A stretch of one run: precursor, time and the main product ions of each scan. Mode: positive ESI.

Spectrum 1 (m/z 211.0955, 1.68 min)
peak_mz <- c(168.0694, 196.0624, 183.0922, 142.9842, 167.0600, 133.9770, 197.0694, 195.1128, 184.0817, 169.0680, 172.9690, 154.0752)
intensity <- c(999, 766, 405, 261, 233, 228, 222, 216, 205, 167, 167, 150)

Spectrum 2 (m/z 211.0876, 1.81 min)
peak_mz <- c(168.0690, 211.0895, 183.0906, 196.0665, 169.0731, 110.0754, 197.0681, 167.1921, 154.0754, 184.0937, 167.0603, 182.0916, 206.1997, 193.0795)
intensity <- c(999, 834, 347, 283, 104, 89, 83, 65, 53, 50, 48, 40, 39, 35)

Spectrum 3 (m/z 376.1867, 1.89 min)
peak_mz <- c(312.1897, 239.1370, 229.1542, 181.0961, 125.0683, 313.1913, 227.0646, 70.0641, 240.1444, 245.0946, 295.1695, 314.1868, 184.1511, 117.1107)
intensity <- c(999, 713, 420, 324, 246, 229, 148, 134, 126, 117, 112, 110, 100, 98)

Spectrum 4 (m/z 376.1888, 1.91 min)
peak_mz <- c(229.1540, 312.1904, 239.1388, 181.0960, 230.1535, 233.1263, 294.1777, 155.0795, 153.0989, 313.1905, 115.0777, 120.0814, 125.0737, 217.0931)
intensity <- c(999, 770, 739, 444, 212, 209, 209, 206, 183, 157, 149, 126, 123, 123)

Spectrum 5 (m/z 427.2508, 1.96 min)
peak_mz <- c(314.1681, 217.1165, 244.1291, 183.1480, 296.1588, 308.1541, 215.1328, 181.1014, 197.1210, 218.1112, 250.1291, 187.0248, 171.1127, 186.1107)
intensity <- c(999, 893, 493, 347, 215, 209, 206, 153, 153, 153, 144, 122, 115, 115)

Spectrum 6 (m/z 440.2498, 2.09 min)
peak_mz <- c(212.1026, 213.0902, 327.1650, 183.1479, 196.0620, 211.1456, 184.1130, 229.1546, 230.1161, 181.0955, 167.0814, 197.0666, 70.0640, 310.1440)
intensity <- c(999, 327, 235, 232, 204, 197, 172, 159, 122, 116, 112, 112, 92, 85)

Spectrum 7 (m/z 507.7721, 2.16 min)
peak_mz <- c(217.1219, 314.1693, 266.1205, 363.1757, 474.2112, 110.0724, 246.1135, 191.0849, 345.1692, 208.1078, 181.0989, 236.1175, 475.2042, 235.1192)
intensity <- c(999, 802, 542, 517, 454, 410, 361, 337, 335, 317, 314, 283, 260, 226)

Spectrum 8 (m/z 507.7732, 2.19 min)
peak_mz <- c(217.1182, 314.1718, 474.2095, 266.1287, 345.1688, 237.1184, 363.1782, 346.1543, 110.0724, 327.1577, 155.0921, 209.0941, 328.1761, 364.1802)
intensity <- c(999, 720, 425, 388, 382, 363, 317, 263, 255, 223, 209, 201, 196, 185)

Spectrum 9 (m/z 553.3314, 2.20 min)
peak_mz <- c(244.1290, 211.1437, 147.0778, 183.1516, 245.1357, 229.1516, 70.0639, 227.1083, 553.3273, 197.1321, 327.1679, 326.1913, 343.1932, 310.2156)
intensity <- c(999, 375, 125, 119, 109, 65, 59, 57, 51, 48, 38, 35, 31, 27)

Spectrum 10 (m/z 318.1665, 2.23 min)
peak_mz <- c(300.1706, 227.1206, 125.0717, 147.1124, 301.1711, 244.1654, 153.1019, 70.0653, 120.0796, 203.1196, 255.1137, 84.0835, 181.0974, 84.0447)
intensity <- c(999, 301, 241, 239, 197, 196, 179, 174, 164, 156, 120, 118, 117, 98)

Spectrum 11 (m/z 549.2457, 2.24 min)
peak_mz <- c(244.1300, 183.1459, 211.1428, 147.0805, 181.1080, 275.0787, 198.0871, 483.1720, 280.0912, 186.1724, 229.1569, 323.1139, 338.1018, 170.0646)
intensity <- c(999, 360, 251, 226, 137, 137, 109, 109, 107, 104, 104, 102, 97, 94)

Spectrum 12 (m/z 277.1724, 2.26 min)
peak_mz <- c(183.1488, 70.0660, 211.1461, 169.1358, 130.0533, 147.0759, 86.0943, 98.0623, 227.1113, 72.0803, 184.1489, 151.1210, 120.0818, 244.1314)
intensity <- c(999, 961, 715, 410, 340, 302, 293, 261, 244, 232, 215, 203, 192, 189)

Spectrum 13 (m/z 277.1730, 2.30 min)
peak_mz <- c(183.1507, 211.1420, 169.1293, 86.0968, 70.0669, 84.0454, 227.1002, 130.0475, 147.0777, 264.2048, 212.1446, 244.1261, 98.0629, 137.0716)
intensity <- c(999, 546, 508, 417, 406, 395, 390, 294, 252, 236, 203, 195, 162, 145)

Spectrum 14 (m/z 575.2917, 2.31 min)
peak_mz <- c(217.1314, 428.2088, 245.1285, 226.1200, 120.0807, 331.1621, 314.1389, 429.2175, 575.2952, 216.1024, 234.1043, 530.2916, 442.2330, 218.1371)
intensity <- c(999, 952, 478, 389, 306, 293, 213, 201, 172, 164, 136, 102, 93, 85)

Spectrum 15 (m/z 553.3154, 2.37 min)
peak_mz <- c(230.1155, 244.1281, 211.1423, 229.1558, 245.1213, 183.1492, 212.1073, 440.2496, 343.2036, 147.0781, 169.1263, 309.1516, 355.1737, 267.1336)
intensity <- c(999, 956, 477, 401, 276, 209, 183, 158, 130, 123, 110, 97, 95, 89)

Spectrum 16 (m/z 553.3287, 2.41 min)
peak_mz <- c(229.1549, 230.1165, 211.1469, 325.1855, 244.1271, 212.1022, 440.2600, 213.1202, 168.0835, 328.7059, 245.1121, 326.1782, 183.1521, 227.0988)
intensity <- c(999, 599, 533, 425, 410, 331, 249, 221, 161, 154, 148, 145, 139, 132)

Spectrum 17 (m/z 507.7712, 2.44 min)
peak_mz <- c(217.1172, 345.1660, 314.1698, 153.1040, 392.1493, 474.2077, 255.1149, 363.1734, 473.2271, 318.1579, 70.0640, 346.1494, 155.0954, 266.1234)
intensity <- c(999, 446, 425, 262, 256, 250, 248, 245, 239, 233, 227, 227, 186, 184)

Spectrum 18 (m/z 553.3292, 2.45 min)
peak_mz <- c(229.1538, 212.1050, 325.1891, 244.1279, 267.1320, 423.2270, 211.1351, 309.1421, 70.0640, 326.1743, 343.1893, 440.2464, 230.1295, 239.1388)
intensity <- c(999, 819, 449, 269, 262, 253, 237, 231, 215, 209, 202, 196, 190, 190)

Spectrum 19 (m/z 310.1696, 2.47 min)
peak_mz <- c(244.1663, 147.1156, 70.0651, 120.0795, 217.1320, 104.0545, 130.0893, 84.0803, 300.1692, 227.1387, 245.1623, 226.1538, 209.1299, 199.1150)
intensity <- c(999, 662, 461, 397, 327, 273, 243, 179, 155, 136, 128, 123, 117, 102)

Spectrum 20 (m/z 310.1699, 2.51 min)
peak_mz <- c(244.1671, 217.1340, 147.1133, 120.0835, 70.0656, 104.0541, 245.1552, 84.0816, 226.1527, 300.1683, 218.1370, 129.1043, 130.0888, 67.0559)
intensity <- c(999, 570, 348, 345, 303, 248, 227, 173, 170, 164, 116, 115, 115, 65)

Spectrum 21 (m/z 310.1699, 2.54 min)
peak_mz <- c(244.1657, 120.0815, 217.1323, 147.1126, 70.0657, 104.0531, 218.1399, 130.0862, 300.1710, 84.0771, 226.1528, 129.1043, 209.1319, 227.1427)
intensity <- c(999, 467, 464, 391, 342, 194, 191, 184, 176, 143, 138, 131, 89, 81)

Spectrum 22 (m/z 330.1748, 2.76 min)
peak_mz <- c(298.1544, 245.1345, 169.0975, 217.1344, 120.0813, 141.0990, 70.0664, 151.0886, 225.1223, 270.1564, 152.0909, 72.0824, 199.1092, 98.0565)
intensity <- c(999, 856, 735, 698, 511, 360, 261, 184, 184, 184, 176, 151, 143, 136)

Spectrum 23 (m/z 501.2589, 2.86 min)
peak_mz <- c(230.1171, 155.0821, 183.1506, 337.2254, 245.1283, 233.1261, 365.2170, 184.0805, 229.0987, 387.2020, 133.0638, 217.1329, 214.0915, 234.1334)
intensity <- c(999, 698, 535, 470, 345, 342, 304, 293, 290, 269, 263, 250, 236, 231)

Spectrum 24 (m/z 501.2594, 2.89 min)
peak_mz <- c(230.1141, 155.0842, 136.0760, 217.1340, 213.0876, 337.2216, 245.1268, 252.1389, 120.0819, 70.0646, 261.1230, 301.1913, 233.1262, 338.2285)
intensity <- c(999, 374, 273, 254, 230, 204, 153, 153, 151, 147, 140, 138, 134, 114)

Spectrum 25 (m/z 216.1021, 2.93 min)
peak_mz <- c(198.0914, 183.0692, 184.0753, 170.0557, 146.0602, 216.1038, 199.0979, 172.0740, 127.0527, 171.0679, 167.0601, 157.0964, 176.0677, 177.0332)
intensity <- c(999, 468, 456, 317, 258, 238, 226, 202, 190, 151, 147, 135, 131, 131)

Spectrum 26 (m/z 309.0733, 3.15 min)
peak_mz <- c(174.0367, 146.0251, 172.0440, 176.0289, 173.0447, 80.0245, 147.0256, 144.0498, 158.0246, 295.1149, 175.0510, 164.0504, 269.1271, 203.1176)
intensity <- c(999, 581, 511, 157, 154, 110, 99, 93, 84, 84, 78, 73, 73, 70)

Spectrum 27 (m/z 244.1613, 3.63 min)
peak_mz <- c(159.0690, 172.0766, 184.0734, 175.0655, 242.1613, 174.0524, 160.0745, 187.0777, 146.0630, 186.0573, 200.1004, 176.0764, 70.0693, 157.0806)
intensity <- c(999, 293, 219, 208, 198, 169, 145, 131, 127, 116, 116, 106, 92, 85)

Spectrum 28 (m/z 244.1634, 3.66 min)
peak_mz <- c(159.0694, 175.0664, 146.0610, 186.0616, 185.0813, 172.0766, 160.0715, 198.0896, 144.0384, 184.0737, 176.0710, 147.0748, 145.0542, 174.0552)
intensity <- c(999, 647, 550, 510, 421, 295, 244, 223, 201, 198, 169, 165, 158, 144)

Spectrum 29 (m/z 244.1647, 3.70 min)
peak_mz <- c(159.0675, 175.0650, 185.0855, 172.0770, 242.1562, 184.0799, 174.0524, 120.0468, 173.0784, 198.0894, 162.0484, 168.0836, 160.0760, 216.0536)
intensity <- c(999, 511, 471, 465, 426, 301, 267, 244, 244, 221, 210, 210, 187, 187)

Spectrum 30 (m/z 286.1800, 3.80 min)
peak_mz <- c(286.1800, 159.0664, 162.0555, 198.0935, 184.0759, 175.0638, 183.0644, 270.1860, 199.0977, 172.0697, 146.0554, 158.0612, 240.1422, 186.0579)
intensity <- c(999, 464, 371, 359, 327, 315, 278, 269, 210, 193, 178, 161, 149, 146)

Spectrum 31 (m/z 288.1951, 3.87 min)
peak_mz <- c(270.1873, 288.1968, 286.1834, 159.0671, 184.0760, 162.0558, 172.0796, 175.0616, 185.0826, 198.0941, 188.0731, 271.1877, 158.0638, 173.0784)
intensity <- c(999, 990, 571, 548, 339, 303, 273, 236, 215, 215, 193, 163, 160, 149)

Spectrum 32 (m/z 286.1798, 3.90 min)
peak_mz <- c(286.1820, 198.0909, 159.0683, 184.0762, 270.1869, 186.0600, 158.0593, 162.0525, 226.1180, 175.0623, 240.1383, 212.1086, 188.0743, 172.0777)
intensity <- c(999, 503, 472, 418, 332, 306, 223, 160, 152, 138, 136, 122, 117, 111)

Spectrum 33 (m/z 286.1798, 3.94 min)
peak_mz <- c(286.1807, 175.0650, 159.0675, 198.0902, 184.0740, 172.0757, 185.0808, 188.0706, 162.0529, 183.0739, 174.0611, 147.0654, 199.0965, 158.0585)
intensity <- c(999, 659, 599, 530, 427, 321, 237, 232, 169, 158, 155, 152, 122, 117)

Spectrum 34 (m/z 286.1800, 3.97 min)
peak_mz <- c(286.1803, 159.0673, 198.0918, 175.0629, 184.0745, 188.0704, 183.0659, 162.0523, 174.0555, 160.0691, 185.0804, 284.1994, 212.1082, 186.0638)
intensity <- c(999, 817, 471, 442, 421, 242, 220, 207, 200, 173, 159, 133, 128, 126)

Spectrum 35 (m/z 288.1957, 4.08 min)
peak_mz <- c(288.1974, 286.1803, 159.0671, 175.0644, 162.0569, 184.0749, 186.0875, 185.0843, 172.0773, 198.0884, 173.0791, 188.0726, 160.0724, 240.1415)
intensity <- c(999, 380, 372, 214, 191, 191, 137, 123, 122, 106, 106, 99, 74, 71)

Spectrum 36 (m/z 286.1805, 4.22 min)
peak_mz <- c(286.1801, 198.0899, 159.0659, 184.0760, 175.0632, 172.0745, 162.0545, 158.0593, 183.0690, 186.0618, 188.0723, 240.1375, 174.0545, 212.1080)
intensity <- c(999, 777, 597, 415, 301, 278, 230, 202, 195, 179, 126, 91, 86, 75)

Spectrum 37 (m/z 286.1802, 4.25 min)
peak_mz <- c(286.1812, 159.0682, 198.0904, 175.0623, 184.0764, 186.0625, 172.0755, 162.0550, 183.0704, 199.0984, 212.1071, 158.0606, 146.0622, 188.0693)
intensity <- c(999, 578, 443, 442, 300, 223, 195, 190, 140, 120, 119, 108, 107, 100)

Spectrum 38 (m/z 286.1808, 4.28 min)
peak_mz <- c(286.1808, 159.0671, 198.0912, 184.0762, 175.0620, 162.0542, 172.0746, 188.0701, 183.0682, 158.0600, 186.0767, 185.0819, 212.1057, 176.0725)
intensity <- c(999, 689, 672, 619, 421, 214, 190, 177, 169, 159, 139, 136, 118, 98)

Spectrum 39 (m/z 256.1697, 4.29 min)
peak_mz <- c(186.0569, 159.0679, 175.0634, 184.0759, 256.1677, 185.0806, 172.0752, 146.0623, 188.0692, 187.0590, 161.0356, 163.0641, 196.0670, 239.0356)
intensity <- c(999, 496, 451, 401, 331, 209, 175, 160, 138, 70, 64, 64, 64, 62)

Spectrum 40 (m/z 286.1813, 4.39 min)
peak_mz <- c(286.1799, 159.0686, 184.0750, 198.0914, 175.0632, 162.0569, 172.0763, 158.0614, 188.0728, 183.0693, 146.0604, 185.0834, 160.0728, 174.0552)
intensity <- c(999, 842, 536, 438, 417, 331, 289, 183, 144, 143, 126, 117, 95, 85)

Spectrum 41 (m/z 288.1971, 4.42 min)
peak_mz <- c(288.1969, 159.0681, 286.1806, 175.0626, 198.0908, 184.0763, 172.0757, 186.0848, 162.0546, 158.0615, 160.0719, 185.0833, 176.0682, 188.0701)
intensity <- c(999, 491, 392, 217, 181, 167, 167, 142, 126, 65, 63, 59, 50, 46)

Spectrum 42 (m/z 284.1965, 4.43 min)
peak_mz <- c(198.0910, 184.0751, 186.0596, 159.0687, 175.0605, 172.0755, 183.0669, 158.0595, 185.0814, 284.1969, 188.0714, 146.0564, 174.0553, 160.0722)
intensity <- c(999, 995, 615, 605, 494, 456, 324, 262, 238, 199, 195, 176, 172, 169)

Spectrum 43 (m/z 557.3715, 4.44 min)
peak_mz <- c(270.1839, 272.2022, 286.1780, 288.1958, 271.1907, 273.1992, 475.9249, 300.1722, 287.1795, 152.9770, 162.0505, 169.0925, 209.0921, 314.1804)
intensity <- c(999, 690, 578, 465, 193, 154, 78, 60, 58, 54, 54, 53, 49, 49)

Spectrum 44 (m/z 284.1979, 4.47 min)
peak_mz <- c(198.0913, 184.0752, 159.0677, 175.0642, 186.0569, 162.0546, 158.0582, 172.0759, 183.0680, 174.0533, 284.1977, 202.0866, 240.1376, 176.0676)
intensity <- c(999, 988, 607, 498, 452, 349, 326, 312, 260, 221, 216, 196, 193, 145)

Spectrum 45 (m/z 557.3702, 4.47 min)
peak_mz <- c(270.1848, 272.2015, 286.1775, 288.1953, 271.1862, 273.2100, 289.2007, 287.1779, 196.0751, 176.9988, 284.1935, 186.0844, 296.2098, 162.0557)
intensity <- c(999, 618, 373, 372, 135, 127, 81, 48, 42, 40, 39, 36, 35, 34)

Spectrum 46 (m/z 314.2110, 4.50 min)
peak_mz <- c(314.2105, 188.0724, 184.0759, 176.0674, 158.0596, 159.0701, 175.0641, 211.0974, 198.0822, 160.0720, 185.0808, 172.0737, 173.0778, 296.1993)
intensity <- c(999, 252, 238, 214, 186, 180, 123, 115, 111, 107, 99, 97, 95, 87)

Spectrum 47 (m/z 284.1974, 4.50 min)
peak_mz <- c(198.0910, 184.0757, 159.0671, 175.0613, 162.0541, 186.0572, 183.0684, 172.0738, 158.0592, 185.0843, 212.1055, 174.0538, 284.1956, 240.1347)
intensity <- c(999, 859, 692, 469, 402, 376, 363, 339, 289, 283, 273, 239, 197, 145)

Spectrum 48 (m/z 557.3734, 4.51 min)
peak_mz <- c(286.1794, 270.1841, 272.1991, 288.1956, 271.1880, 287.1850, 289.1977, 298.2185, 273.2024, 274.1878, 159.0677, 375.1469, 284.1996, 314.8592)
intensity <- c(999, 864, 813, 637, 374, 116, 92, 81, 80, 75, 67, 66, 64, 60)

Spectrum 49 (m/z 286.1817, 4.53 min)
peak_mz <- c(286.1822, 159.0685, 198.0920, 184.0764, 175.0629, 162.0558, 172.0777, 199.0960, 158.0610, 183.0678, 186.0819, 188.0713, 185.0829, 174.0559)
intensity <- c(999, 751, 530, 395, 388, 210, 190, 130, 126, 117, 114, 114, 100, 73)

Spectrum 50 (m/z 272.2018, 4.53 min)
peak_mz <- c(272.2025, 270.1862, 159.0689, 184.0762, 172.0759, 185.0827, 186.0886, 160.0718, 175.0620, 173.0811, 198.0926, 168.0821, 147.0684, 188.0715)
intensity <- c(999, 446, 327, 265, 184, 136, 54, 43, 41, 41, 34, 32, 21, 15)

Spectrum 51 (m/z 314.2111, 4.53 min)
peak_mz <- c(314.2126, 172.0751, 175.0607, 159.0640, 184.0750, 188.0710, 146.0573, 116.0510, 210.0912, 245.1151, 158.0554, 263.1276, 160.0729, 203.1178)
intensity <- c(999, 372, 294, 281, 211, 150, 137, 131, 126, 113, 104, 98, 94, 81)

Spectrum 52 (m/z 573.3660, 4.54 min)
peak_mz <- c(286.1795, 288.1951, 287.1863, 289.1992, 301.1964, 466.7247, 290.1973, 404.6702, 284.2087, 519.0225, 298.2085, 198.0983, 254.0363, 362.2482)
intensity <- c(999, 681, 230, 121, 42, 41, 39, 36, 30, 27, 27, 24, 23, 23)

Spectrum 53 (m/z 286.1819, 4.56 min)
peak_mz <- c(286.1825, 159.0686, 198.0915, 175.0626, 184.0760, 172.0766, 158.0601, 162.0560, 186.0810, 188.0707, 183.0686, 185.0825, 284.2029, 176.0689)
intensity <- c(999, 820, 439, 406, 373, 266, 161, 152, 133, 124, 115, 115, 85, 75)

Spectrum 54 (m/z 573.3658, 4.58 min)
peak_mz <- c(286.1816, 288.1956, 287.1823, 159.0681, 198.0983, 299.2245, 272.2082, 291.0666, 199.0954, 270.1802, 289.2056, 285.2131, 249.9787, 302.2090)
intensity <- c(999, 772, 204, 114, 92, 84, 82, 78, 76, 61, 61, 59, 55, 53)

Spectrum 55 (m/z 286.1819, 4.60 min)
peak_mz <- c(286.1807, 159.0681, 175.0639, 198.0919, 184.0763, 172.0754, 162.0542, 186.0641, 284.2011, 158.0599, 188.0711, 199.0970, 185.0830, 183.0680)
intensity <- c(999, 645, 433, 401, 253, 188, 169, 166, 129, 112, 94, 88, 73, 65)

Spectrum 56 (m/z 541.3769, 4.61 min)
peak_mz <- c(272.2019, 270.1866, 271.1868, 273.2045)
intensity <- c(999, 783, 172, 98)

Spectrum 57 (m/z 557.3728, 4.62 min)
peak_mz <- c(272.2011, 270.1840, 286.1810, 288.1972, 273.2036, 271.1903, 284.1984, 287.1864, 198.0941, 159.0714, 289.1946, 162.0528, 184.0766, 290.1641)
intensity <- c(999, 781, 450, 210, 172, 109, 68, 59, 45, 39, 39, 31, 26, 24)

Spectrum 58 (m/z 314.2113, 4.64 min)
peak_mz <- c(314.2115, 159.0667, 172.0768, 184.0747, 175.0624, 162.0524, 296.1971, 160.0737, 158.0609, 212.1075, 176.0750, 198.0901, 173.0799, 188.0746)
intensity <- c(999, 437, 374, 336, 229, 128, 122, 115, 111, 107, 89, 75, 74, 62)

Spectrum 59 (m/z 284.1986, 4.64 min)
peak_mz <- c(186.0565, 198.0916, 175.0642, 184.0756, 159.0685, 183.0668, 146.0592, 185.0819, 172.0786, 174.0563, 226.1254, 147.0675, 188.0701, 199.0966)
intensity <- c(999, 930, 885, 819, 436, 238, 216, 208, 202, 198, 178, 176, 176, 176)

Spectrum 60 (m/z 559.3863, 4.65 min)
peak_mz <- c(272.2002, 288.1945, 270.1853, 289.1980, 273.2035, 286.1850, 287.1856, 271.1945, 300.2062, 298.2106, 375.3696, 201.1962, 290.2003, 159.0688)
intensity <- c(999, 338, 236, 183, 180, 112, 69, 58, 40, 38, 33, 32, 26, 22)

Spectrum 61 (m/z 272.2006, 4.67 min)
peak_mz <- c(272.2001, 159.0674, 270.1828, 184.0771, 172.0751, 185.0833, 175.0620, 173.0855, 188.0721, 146.0609, 198.0912, 186.0669, 160.0734, 145.0522)
intensity <- c(999, 307, 174, 134, 133, 101, 36, 36, 27, 26, 24, 23, 22, 17)

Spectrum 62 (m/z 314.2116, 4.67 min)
peak_mz <- c(314.2100, 159.0688, 184.0758, 172.0773, 296.1980, 175.0613, 188.0733, 160.0712, 186.0863, 198.0907, 158.0572, 174.0539, 162.0526, 216.1039)
intensity <- c(999, 449, 442, 340, 191, 180, 177, 156, 142, 139, 114, 113, 97, 90)

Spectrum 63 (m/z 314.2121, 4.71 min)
peak_mz <- c(314.2108, 159.0685, 175.0630, 172.0768, 184.0757, 162.0531, 188.0690, 158.0573, 174.0551, 160.0699, 183.0646, 176.0701, 173.0823, 146.0625)
intensity <- c(999, 501, 273, 270, 196, 138, 138, 129, 97, 93, 77, 76, 73, 70)

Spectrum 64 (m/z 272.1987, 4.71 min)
peak_mz <- c(272.1991, 159.0679, 270.1838, 184.0750, 172.0748, 185.0817, 175.0627, 146.0640, 147.0685, 160.0781, 189.0790, 198.0914, 173.0805, 145.0570)
intensity <- c(999, 289, 283, 177, 159, 117, 108, 64, 46, 46, 41, 41, 38, 34)

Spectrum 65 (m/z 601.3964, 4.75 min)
peak_mz <- c(314.2115, 288.1956, 315.2115, 289.1955, 316.2178, 296.2039, 159.0677, 312.2034, 161.0514, 188.0724, 162.0073, 189.0703, 286.1931, 291.9582)
intensity <- c(999, 763, 246, 139, 87, 78, 76, 70, 57, 55, 50, 49, 49, 47)

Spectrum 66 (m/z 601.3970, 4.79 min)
peak_mz <- c(314.2119, 288.1946, 315.2142, 302.2086, 312.2013, 184.0755, 289.1949, 144.0457, 336.1899, 316.2245, 217.0475, 313.2041, 281.0621, 311.1832)
intensity <- c(999, 276, 245, 93, 77, 62, 59, 57, 56, 54, 48, 46, 43, 42)

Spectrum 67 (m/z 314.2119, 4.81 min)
peak_mz <- c(314.2112, 159.0679, 184.0758, 175.0611, 172.0783, 188.0702, 196.0762, 160.0753, 162.0557, 185.0824, 173.0820, 146.0601, 198.0883, 296.1979)
intensity <- c(999, 393, 285, 241, 202, 184, 118, 115, 112, 106, 95, 82, 80, 69)

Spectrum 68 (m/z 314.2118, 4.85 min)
peak_mz <- c(314.2129, 159.0691, 172.0745, 175.0636, 184.0770, 188.0702, 198.0914, 158.0590, 160.0728, 162.0575, 186.0920, 176.0688, 185.0797, 296.1992)
intensity <- c(999, 458, 342, 275, 233, 162, 157, 89, 85, 82, 77, 75, 73, 72)

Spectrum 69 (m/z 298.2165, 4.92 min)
peak_mz <- c(298.2194, 184.0757, 159.0677, 172.0767, 296.2053, 160.0741, 186.0897, 185.0847, 175.0648, 198.0921, 168.0849, 173.0931, 89.0583, 197.0891)
intensity <- c(999, 542, 462, 314, 297, 164, 158, 139, 83, 68, 58, 52, 49, 45)

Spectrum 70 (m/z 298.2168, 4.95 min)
peak_mz <- c(298.2178, 184.0760, 159.0690, 185.0851, 172.0768, 173.0793, 160.0668, 186.0880, 296.1981, 200.1018, 198.0892, 158.0623, 183.0597, 146.0594)
intensity <- c(999, 389, 316, 255, 192, 97, 96, 87, 65, 49, 41, 39, 37, 34)

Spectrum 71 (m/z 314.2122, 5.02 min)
peak_mz <- c(314.2117, 175.0626, 159.0669, 188.0713, 172.0755, 146.0582, 184.0760, 176.0660, 174.0550, 198.0920, 312.2280, 162.0553, 160.0748, 189.0736)
intensity <- c(999, 307, 284, 203, 141, 112, 99, 93, 92, 88, 62, 54, 48, 46)

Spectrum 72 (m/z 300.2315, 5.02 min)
peak_mz <- c(300.2323, 298.2163, 159.0681, 184.0750, 172.0748, 185.0820, 186.0898, 198.0904, 160.0747, 173.0813, 168.0805, 158.0588, 175.0627, 188.0724)
intensity <- c(999, 643, 269, 249, 167, 133, 72, 44, 42, 38, 33, 23, 19, 17)

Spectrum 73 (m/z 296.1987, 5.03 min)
peak_mz <- c(184.0754, 185.0830, 159.0672, 172.0759, 296.2021, 168.0791, 186.0880, 183.0708, 210.0918, 198.0869, 212.1033, 160.0743, 211.1020, 269.1582)
intensity <- c(999, 723, 650, 366, 330, 303, 116, 115, 104, 98, 92, 85, 77, 50)

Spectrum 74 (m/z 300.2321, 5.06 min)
peak_mz <- c(300.2328, 298.2171, 159.0679, 172.0753, 184.0761, 185.0826, 186.0870, 160.0711, 198.0928, 173.0814, 168.0822, 175.0638, 187.0956, 200.1003)
intensity <- c(999, 595, 330, 195, 182, 100, 46, 45, 32, 29, 23, 16, 15, 14)

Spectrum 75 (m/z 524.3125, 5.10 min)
peak_mz <- c(381.2581, 211.1296, 357.1904, 379.2452, 423.2792, 171.1412, 169.0521, 263.0483, 207.0151, 221.1044, 283.1606, 433.2418, 331.1986, 485.1205)
intensity <- c(999, 696, 561, 85, 68, 61, 56, 56, 55, 55, 55, 55, 53, 51)

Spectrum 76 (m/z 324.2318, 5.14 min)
peak_mz <- c(324.2307, 172.0740, 184.0742, 198.0915, 185.0812, 173.0767, 190.0356, 159.0645, 168.0835, 183.0671, 188.1516, 156.0837, 110.1073, 85.0267)
intensity <- c(999, 201, 168, 157, 140, 125, 114, 105, 92, 66, 65, 63, 59, 57)

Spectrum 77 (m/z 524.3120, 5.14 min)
peak_mz <- c(357.1890, 381.2580, 211.1313, 187.0569, 153.1253, 263.0345, 169.0488, 329.1336, 171.1383, 382.2667, 107.0786, 509.2880, 191.0215, 242.1599)
intensity <- c(999, 968, 518, 142, 118, 91, 78, 73, 71, 67, 65, 60, 58, 53)

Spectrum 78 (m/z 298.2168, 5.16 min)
peak_mz <- c(298.2171, 184.0754, 159.0674, 185.0828, 172.0764, 186.0917, 168.0803, 198.0895, 173.0820, 160.0714, 187.0865, 199.1030, 158.0596, 228.1382)
intensity <- c(999, 361, 334, 169, 143, 75, 70, 43, 38, 24, 17, 16, 12, 11)

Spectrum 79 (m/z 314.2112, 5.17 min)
peak_mz <- c(314.2118, 159.0696, 175.0648, 172.0746, 184.0735, 198.0915, 162.0551, 312.2237, 188.0709, 186.0871, 146.0589, 176.0685, 160.0742, 199.0934)
intensity <- c(999, 485, 364, 225, 190, 185, 178, 178, 154, 152, 120, 76, 68, 56)

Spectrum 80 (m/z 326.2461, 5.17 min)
peak_mz <- c(326.2481, 324.2334, 172.0760, 198.0921, 159.0687, 184.0751, 160.0737, 185.0831, 186.0902, 173.0817, 162.0671, 226.1246, 146.0331, 190.0338)
intensity <- c(999, 814, 341, 332, 317, 266, 216, 117, 103, 100, 98, 96, 94, 62)

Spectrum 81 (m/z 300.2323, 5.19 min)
peak_mz <- c(300.2331, 298.2159, 159.0686, 184.0768, 172.0759, 185.0836, 186.0893, 160.0715, 173.0822, 168.0813, 198.0892, 170.0580)
intensity <- c(999, 510, 337, 229, 191, 144, 71, 30, 30, 28, 24, 11)

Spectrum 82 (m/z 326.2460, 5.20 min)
peak_mz <- c(326.2452, 324.2290, 172.0764, 159.0700, 198.0914, 184.0728, 160.0753, 190.0337, 183.0702, 186.0914, 199.0974, 197.0741, 146.0337, 173.0791)
intensity <- c(999, 486, 334, 320, 305, 165, 152, 123, 90, 90, 86, 68, 52, 44)

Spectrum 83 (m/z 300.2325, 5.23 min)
peak_mz <- c(300.2343, 298.2184, 159.0683, 172.0766, 184.0751, 185.0826, 160.0725, 186.0917, 173.0822, 168.0801, 198.0903, 158.0612, 214.1239, 228.1389)
intensity <- c(999, 340, 286, 206, 204, 78, 45, 42, 39, 23, 13, 12, 8, 7)

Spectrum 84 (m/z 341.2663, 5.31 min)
peak_mz <- c(159.0654, 172.0768, 160.0771, 173.0843, 188.0705, 226.1259, 238.1205, 175.0605, 184.0824, 186.0531, 280.1766, 176.0726, 214.1136, 324.2378)
intensity <- c(999, 527, 357, 339, 333, 327, 309, 285, 279, 279, 254, 248, 248, 248)

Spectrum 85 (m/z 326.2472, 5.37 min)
peak_mz <- c(326.2469, 324.2310, 172.0740, 159.0676, 184.0729, 198.0914, 173.0791, 190.0329, 185.0831, 199.0903, 160.0709, 186.0901, 210.0986, 196.0755)
intensity <- c(999, 514, 280, 278, 166, 163, 115, 71, 70, 50, 47, 43, 31, 30)

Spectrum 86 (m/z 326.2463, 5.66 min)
peak_mz <- c(326.2453, 159.0663, 172.0446, 190.0297, 198.0920, 184.0698, 237.8839, 186.0938, 137.0042, 185.0791, 168.0090, 212.0713, 291.1425, 173.0782)
intensity <- c(999, 217, 205, 169, 147, 138, 118, 104, 99, 97, 87, 82, 80, 77)

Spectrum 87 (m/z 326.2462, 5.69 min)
peak_mz <- c(326.2462, 159.0660, 172.0475, 184.0769, 185.0843, 146.0260, 190.0342, 149.0145, 81.0771, 198.0959, 145.0497, 206.0258, 186.0936, 249.1428)
intensity <- c(999, 266, 190, 169, 127, 120, 80, 73, 68, 66, 63, 63, 61, 61)

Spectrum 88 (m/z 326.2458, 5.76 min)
peak_mz <- c(326.2477, 159.0686, 185.0848, 172.0666, 184.0729, 186.0851, 266.1239, 146.0291, 173.0385, 190.0319, 245.0979, 257.0623, 256.1842, 144.0534)
intensity <- c(999, 560, 370, 282, 252, 142, 104, 101, 101, 98, 92, 86, 80, 68)

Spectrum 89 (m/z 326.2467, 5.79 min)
peak_mz <- c(326.2479, 184.0737, 159.0699, 185.0816, 190.0317, 172.0457, 198.0891, 168.0833, 129.0579, 147.0215, 86.0937, 243.1228, 70.9952, 146.0293)
intensity <- c(999, 200, 166, 145, 143, 99, 97, 76, 74, 74, 60, 58, 55, 55)

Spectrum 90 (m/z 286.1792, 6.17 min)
peak_mz <- c(175.0625, 186.0560, 188.0706, 216.1008, 147.0664, 202.0851, 176.0700, 146.0574, 130.0668, 230.1137, 174.0527, 200.0737, 158.0651, 93.0601)
intensity <- c(999, 797, 275, 178, 144, 122, 107, 100, 93, 90, 81, 68, 64, 61)

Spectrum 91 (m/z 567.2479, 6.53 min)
peak_mz <- c(294.0628, 567.2473, 295.0648, 284.2842, 285.2990, 247.2414, 265.2544, 311.9146, 327.2280, 153.1295, 284.1709, 121.1035, 199.1761, 312.1961)
intensity <- c(999, 318, 236, 130, 125, 119, 117, 101, 101, 95, 87, 85, 80, 80)

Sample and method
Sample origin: Pseudomonas aeruginosa
Mass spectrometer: microTOF LC
Sample: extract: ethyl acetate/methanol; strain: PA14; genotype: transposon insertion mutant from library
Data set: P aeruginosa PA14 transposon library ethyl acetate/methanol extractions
